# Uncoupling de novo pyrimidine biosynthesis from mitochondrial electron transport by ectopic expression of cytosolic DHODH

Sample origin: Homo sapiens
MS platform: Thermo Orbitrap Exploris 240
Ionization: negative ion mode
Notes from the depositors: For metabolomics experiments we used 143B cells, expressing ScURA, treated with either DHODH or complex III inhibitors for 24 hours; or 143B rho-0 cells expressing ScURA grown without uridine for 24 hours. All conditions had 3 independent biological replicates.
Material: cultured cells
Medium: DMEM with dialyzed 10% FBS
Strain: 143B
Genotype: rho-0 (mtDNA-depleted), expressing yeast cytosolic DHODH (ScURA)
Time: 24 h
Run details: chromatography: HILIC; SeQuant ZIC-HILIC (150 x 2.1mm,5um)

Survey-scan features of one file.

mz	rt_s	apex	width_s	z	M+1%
260.892	590	1.9e5	12	-	-
60.986	591	5.4e5	4	-	-
205.160	591	1.6e5	15	-	-
247.057	592	7.0e5	8	-	-
166.975	592	6.0e5	9	-	-
185.118	592	2.8e5	57	-	-
88.040	592	2.2e5	5	-	-
90.971	592	2.1e5	50	-	-
213.150	592	2.0e5	15	-	-
156.946	592	1.9e5	8	-	-
87.045	592	1.4e5	14	-	-
228.051	593	8.9e5	8	-	-
414.044	593	3.3e5	5	-	-
344.029	594	1.0e6	7	-	-
266.900	594	4.0e5	6	-	-
602.920	595	2.3e5	6	-	-
264.942	595	7.6e5	7	-	-
199.134	595	1.6e5	15	-	-
192.023	596	7.1e5	11	-	-
111.009	596	4.3e5	24	-	-
282.953	596	3.4e5	7	-	-
128.997	596	2.9e5	23	-	-
484.965	596	1.9e5	7	-	-
504.943	597	4.8e5	12	-	-
602.909	597	3.5e5	8	-	-
85.030	597	2.9e5	32	-	-
402.994	597	2.8e5	10	-	-
174.937	597	2.6e5	11	-	-
162.982	597	2.2e5	12	-	-
216.909	598	9.8e5	5	-	-
472.976	598	8.1e5	9	-	-
196.923	598	7.2e5	6	-	-
275.017	598	4.2e5	14	-	-
241.217	598	2.6e5	24	-	-
173.009	599	5.6e5	10	-	-
372.984	599	3.6e5	7	-	-
98.956	599	3.4e5	9	-	-
129.019	599	2.8e5	13	-	-
504.931	599	2.7e5	11	-	-
115.076	599	1.6e5	7	-	-
115.004	599	1.6e5	13	-	-
336.859	599	1.2e5	6	-	-
272.924	600	3.5e5	9	-	-
216.919	600	3.4e5	12	-	-
88.040	600	1.7e5	8	-	-
442.017	601	1.3e6	10	-	-
196.885	601	8.1e5	5	-	-
60.990	601	5.8e5	10	-	-
483.964	601	4.9e5	16	-	-
153.982	601	2.0e5	6	-	-
157.087	601	1.8e5	10	-	-
194.937	602	5.0e5	14	-	-
101.024	602	4.2e5	75	-	-
89.043	603	1.7e5	16	-	-
269.249	603	1.6e5	7	-	-
310.060	605	2.2e5	12	-	-
338.005	605	2.1e5	7	-	-
192.023	606	6.4e5	13	-	-
87.009	606	5.3e5	11	-	-
260.892	606	2.1e5	13	-	-
100.986	607	7.0e5	4	-	-
68.996	607	2.3e5	10	-	-
60.996	608	8.7e5	4	-	-
168.991	608	5.4e5	12	-	-
143.071	608	2.4e5	11	-	-
274.872	608	1.5e5	16	-	-
61.000	609	7.5e5	10	-	-
604.070	609	5.5e5	10	-	-
340.992	609	4.9e5	10	-	-
60.981	609	3.0e5	25	-	-
157.123	610	2.8e5	54	-	-
259.022	611	3.2e5	6	-	-
238.910	611	2.5e5	15	-	-
293.176	611	2.3e5	16	-	-
480.929	611	3.1e5	17	-	-
382.952	611	2.6e5	18	-	-
678.985	612	1.1e6	8	-	-
481.977	612	1.1e6	8	-	-
438.914	612	6.7e5	9	-	-
700.967	612	6.6e5	9	-	-
436.956	612	5.4e5	7	-	-
722.948	612	3.4e5	8	-	-
436.965	612	2.5e5	10	-	-
514.952	613	8.1e5	8	-	-
458.947	613	5.9e5	14	-	-
226.865	613	4.3e5	21	-	-
264.952	613	3.5e5	14	-	-
398.955	613	2.4e5	11	-	-
458.938	614	2.3e5	14	-	-
536.934	614	2.0e5	17	-	-
194.947	614	1.6e5	12	-	-
170.997	615	2.7e5	8	-	-
199.000	615	1.8e5	16	-	-
281.161	616	2.3e5	30	-	-
197.895	616	2.1e5	10	-	-
644.075	616	2.0e5	5	-	-
402.045	617	7.7e5	8	-	-
402.055	618	8.1e5	8	-	-
237.134	618	2.8e5	27	-	-
162.982	618	2.5e5	8	-	-
297.244	618	2.2e5	17	-	-
103.999	618	1.7e5	12	-	-
271.228	618	1.4e5	5	-	-
98.025	619	4.1e5	8	-	-
326.061	619	3.4e5	5	-	-
404.003	619	3.1e5	8	-	-
216.854	620	4.0e5	7	-	-
158.944	620	2.3e5	8	-	-
162.960	620	2.0e5	9	-	-
173.009	621	2.3e5	11	-	-
87.045	621	1.5e5	7	-	-
368.999	622	7.6e5	10	-	-
286.068	622	2.3e5	9	-	-
166.054	623	6.0e5	24	-	-
235.121	623	2.0e5	6	-	-
422.087	624	7.0e5	7	-	-
226.862	624	5.8e5	34	-	-
61.000	625	5.3e5	8	-	-
399.009	625	2.7e5	13	-	-
61.004	625	2.0e5	27	-	-
216.929	626	2.1e5	15	-	-
294.916	626	2.5e5	18	-	-
306.077	627	3.8e5	6	-	-
238.910	627	1.8e5	21	-	-
308.058	627	1.7e5	7	-	-
117.929	628	3.5e5	64	-	-
241.217	628	2.9e5	24	-	-
118.952	629	2.3e5	16	-	-
213.150	629	1.4e5	8	-	-
271.228	629	1.3e5	9	-	-
162.960	630	2.3e5	6	-	-
122.968	630	1.6e5	6	-	-
103.999	630	1.3e5	9	-	-
184.961	631	2.0e5	13	-	-
87.045	631	1.9e5	13	-	-
158.944	632	2.1e5	5	-	-
143.071	632	1.8e5	17	-	-
60.009	634	5.1e5	52	-	-
236.931	634	1.5e5	9	-	-
88.004	634	1.2e5	5	-	-
100.040	635	1.5e5	15	-	-
111.009	635	1.5e5	10	-	-
601.009	636	5.1e5	9	-	-
274.872	636	2.9e5	17	-	-
60.968	636	1.3e5	13	-	-
297.244	637	2.8e5	38	-	-
64.337	637	2.6e5	7	-	-
622.991	637	2.3e5	10	-	-
61.005	637	1.9e5	20	-	-
197.895	637	1.7e5	13	-	-
293.176	637	1.5e5	20	-	-
226.863	638	5.1e5	36	-	-
239.140	638	3.2e5	35	-	-
88.040	638	1.7e5	9	-	-
90.971	639	2.5e5	51	-	-
572.485	639	2.2e5	5	-	-
543.965	640	9.4e5	9	-	-
274.882	640	2.2e5	9	-	-
102.056	640	1.3e5	4	-	-
61.000	641	6.6e5	6	-	-
543.953	641	6.1e5	9	-	-
697.947	641	2.3e5	10	-	-
442.016	641	2.1e5	8	-	-
565.947	642	3.2e5	12	-	-
577.903	642	2.8e5	12	-	-
578.901	642	1.7e5	16	-	-
184.961	644	2.4e5	13	-	-
143.071	645	2.4e5	26	-	-
360.970	645	1.8e5	8	-	-
213.150	646	1.2e5	7	-	-
196.939	647	4.8e5	29	-	-
195.906	648	3.5e5	14	-	-
131.071	649	1.7e5	12	-	-
60.999	651	4.7e5	12	-	-
157.087	651	2.3e5	57	-	-
118.952	652	2.2e5	16	-	-
281.161	653	2.0e5	16	-	-
199.134	653	1.8e5	13	-	-
86.025	653	1.2e5	8	-	-
96.960	654	1.9e5	12	-	-
158.944	656	2.0e5	18	-	-
60.987	657	6.9e5	7	-	-
269.249	657	1.6e5	21	-	-
285.271	657	1.6e5	11	-	-
258.913	658	2.4e5	8	-	-
71.014	658	1.9e5	27	-	-
162.960	659	2.5e5	13	-	-
271.228	659	2.0e5	12	-	-
196.939	661	8.0e5	12	-	-
184.961	661	2.7e5	15	-	-
60.999	663	6.9e5	5	-	-
87.045	663	1.9e5	12	-	-
199.000	664	1.7e5	23	-	-
316.897	665	2.7e5	48	-	-
157.123	665	2.4e5	13	-	-
82.030	667	1.2e5	5	-	-
185.118	668	2.9e5	94	-	-
89.043	668	1.5e5	27	-	-
111.009	668	1.5e5	7	-	-
224.916	668	1.4e5	4	-	-
416.866	668	1.2e5	8	-	-
115.004	668	1.1e5	8	-	-
293.176	669	1.9e5	14	-	-
143.071	669	1.8e5	7	-	-
230.914	669	1.5e5	6	-	-
285.271	669	1.2e5	4	-	-
153.067	671	3.5e5	11	-	-
210.992	671	2.3e5	9	-	-
60.986	674	7.9e5	5	-	-
60.999	674	6.3e5	13	-	-
419.987	674	1.7e5	6	-	-
302.052	675	6.5e5	8	-	-
496.026	675	2.4e5	7	-	-
96.960	677	2.0e5	15	-	-
285.271	677	1.5e5	6	-	-
275.882	678	1.5e5	5	-	-
248.887	678	1.3e5	7	-	-
196.895	679	7.3e5	32	-	-
281.161	679	1.3e5	7	-	-
85.030	680	1.9e5	8	-	-
100.986	681	2.6e5	39	-	-
60.999	683	4.9e5	10	-	-
218.920	683	2.3e5	4	-	-
61.011	683	1.4e5	7	-	-
293.176	684	1.6e5	7	-	-
294.915	685	3.9e5	19	-	-
176.961	685	1.3e5	5	-	-
365.025	686	2.6e5	13	-	-
87.045	686	2.4e5	19	-	-
343.043	687	4.8e5	12	-	-
145.098	687	1.7e5	11	-	-
68.996	688	1.8e5	37	-	-
166.994	688	1.5e5	4	-	-
253.998	689	5.4e5	9	-	-
226.862	689	4.3e5	7	-	-
492.861	689	2.6e5	27	-	-
82.030	689	1.4e5	9	-	-
306.077	690	2.0e5	21	-	-
185.155	690	1.6e5	15	-	-
249.885	690	2.2e5	9	-	-
213.150	690	1.8e5	13	-	-
71.014	692	1.8e5	8	-	-
89.043	692	1.7e5	14	-	-
218.921	692	1.5e5	8	-	-
165.041	694	2.1e5	17	-	-
60.986	695	6.8e5	5	-	-
416.866	695	2.3e5	37	-	-
592.830	695	1.9e5	21	-	-
199.000	695	1.3e5	6	-	-
216.854	697	7.1e5	5	-	-
406.840	697	1.9e5	12	-	-
241.217	698	3.8e5	13	-	-
78.959	698	2.9e5	14	-	-
157.123	698	2.5e5	31	-	-
724.830	698	1.6e5	8	-	-
131.071	698	1.2e5	8	-	-
61.000	699	5.3e5	5	-	-
152.986	701	2.6e5	11	-	-
75.009	702	6.1e5	30	-	-
74.025	702	2.7e5	13	-	-
90.971	702	2.2e5	11	-	-
85.030	703	1.9e5	35	-	-
157.087	704	2.3e5	23	-	-
80.965	705	5.1e5	12	-	-
269.249	706	2.0e5	37	-	-
258.913	706	1.6e5	7	-	-
112.937	706	4.6e5	8	-	-
410.849	706	1.8e5	7	-	-
227.992	709	2.8e5	22	-	-
525.032	710	3.0e5	18	-	-
68.996	710	1.8e5	15	-	-
700.996	711	1.8e5	8	-	-
470.879	713	2.9e5	42	-	-
547.014	713	2.3e5	18	-	-
285.271	713	2.2e5	7	-	-
548.854	713	1.7e5	7	-	-
84.009	714	3.3e5	8	-	-
196.895	716	6.7e5	5	-	-
371.050	716	2.8e5	12	-	-
154.062	716	1.3e5	5	-	-
293.176	718	1.6e5	8	-	-
128.997	719	3.6e5	12	-	-
175.960	719	2.4e5	17	-	-
218.920	719	1.7e5	14	-	-
199.000	721	1.7e5	10	-	-
213.150	723	1.7e5	9	-	-
272.934	725	3.8e5	20	-	-
702.848	725	2.5e5	8	-	-
252.934	725	1.3e5	5	-	-
199.134	727	1.8e5	7	-	-
157.123	728	1.8e5	7	-	-
226.861	729	4.8e5	15	-	-
548.854	729	1.6e5	17	-	-
636.846	729	1.4e5	5	-	-
351.923	730	1.8e5	8	-	-
448.897	730	1.3e5	10	-	-
157.087	731	2.0e5	24	-	-
193.108	731	1.1e5	9	-	-
392.876	732	2.7e5	27	-	-
85.030	732	1.7e5	11	-	-
194.906	733	1.1e6	4	-	-
61.000	733	5.6e5	11	-	-
249.885	734	2.0e5	42	-	-
68.996	734	1.9e5	10	-	-
87.045	734	1.6e5	9	-	-
143.071	735	2.3e5	100	-	-
234.936	735	1.7e5	14	-	-
96.009	735	1.2e5	15	-	-
344.319	735	3.3e5	50	-	-
647.839	735	1.7e5	6	-	-
272.888	737	2.7e5	35	-	-
205.160	737	1.6e5	14	-	-
281.161	738	2.0e5	10	-	-
90.971	738	1.8e5	29	-	-
199.000	738	1.3e5	8	-	-
385.945	738	1.2e5	7	-	-
89.024	739	1.0e6	41	-	-
60.999	739	6.9e5	9	-	-
60.986	740	5.5e5	10	-	-
182.964	740	5.4e5	125	-	-
388.867	740	1.4e5	15	-	-
636.848	741	2.2e5	16	-	-
350.913	741	2.1e5	18	-	-
143.108	742	1.5e5	7	-	-
374.878	743	2.4e5	25	-	-
416.866	743	2.2e5	27	-	-
61.005	743	2.0e5	23	-	-
293.176	743	1.4e5	10	-	-
103.999	744	2.1e5	9	-	-
165.041	744	1.2e5	7	-	-
258.913	745	1.7e5	6	-	-
275.882	746	5.1e5	13	-	-
406.839	748	3.3e5	10	-	-
570.836	748	1.6e5	10	-	-
60.991	749	1.0e6	7	-	-
351.923	749	2.5e5	16	-	-
227.992	749	2.3e5	29	-	-
199.000	750	1.9e5	9	-	-
162.982	750	1.6e5	17	-	-
96.960	753	2.9e5	38	-	-
194.906	754	1.2e6	4	-	-
214.937	754	4.4e5	7	-	-
166.994	754	1.6e5	8	-	-
94.991	755	1.7e5	24	-	-
218.921	756	1.6e5	8	-	-
85.030	758	2.4e5	28	-	-
157.087	758	2.0e5	10	-	-
86.975	759	5.6e5	9	-	-
82.030	759	1.4e5	8	-	-
184.961	760	2.0e5	87	-	-
60.009	762	7.4e5	70	-	-
234.923	762	4.3e5	15	-	-
350.913	762	1.9e5	15	-	-
350.927	764	1.5e5	10	-	-
89.043	764	1.8e5	12	-	-
372.890	765	3.2e5	30	-	-
226.862	766	4.9e5	42	-	-
68.996	766	2.0e5	45	-	-
564.831	767	1.3e5	9	-	-
170.997	767	1.0e5	7	-	-
112.986	768	8.9e5	33	-	-
199.000	768	2.0e5	18	-	-
102.064	768	1.8e5	10	-	-
78.959	770	5.0e5	8	-	-
86.975	770	4.6e5	13	-	-
248.887	770	2.9e5	24	-	-
448.897	770	1.5e5	8	-	-
410.849	771	1.9e5	11	-	-
216.925	771	1.8e5	11	-	-
90.971	771	1.8e5	17	-	-
713.840	773	2.2e5	21	-	-
199.134	773	1.8e5	22	-	-
272.924	774	9.4e5	60	-	-
166.994	774	1.5e5	9	-	-
294.916	775	2.1e5	21	-	-
196.895	776	7.8e5	7	-	-
87.045	776	2.4e5	19	-	-
184.961	776	2.3e5	6	-	-
100.986	776	1.8e5	12	-	-
276.886	778	1.1e5	7	-	-
89.024	779	9.8e5	94	-	-
86.975	779	7.1e5	5	-	-
592.830	779	2.7e5	57	-	-
89.043	779	1.7e5	8	-	-
582.805	779	1.4e5	8	-	-
297.244	780	3.4e5	14	-	-
394.871	780	2.2e5	13	-	-
448.897	780	1.9e5	11	-	-
234.936	781	2.7e5	15	-	-
115.076	783	1.5e5	11	-	-
162.982	783	1.5e5	19	-	-
216.925	784	1.8e5	15	-	-
143.071	784	1.8e5	7	-	-
570.836	784	1.7e5	7	-	-
98.967	785	3.6e5	14	-	-
812.811	785	2.0e5	24	-	-
647.838	785	2.0e5	10	-	-
60.999	787	5.9e5	8	-	-
184.961	788	1.7e5	13	-	-
648.823	788	1.4e5	9	-	-
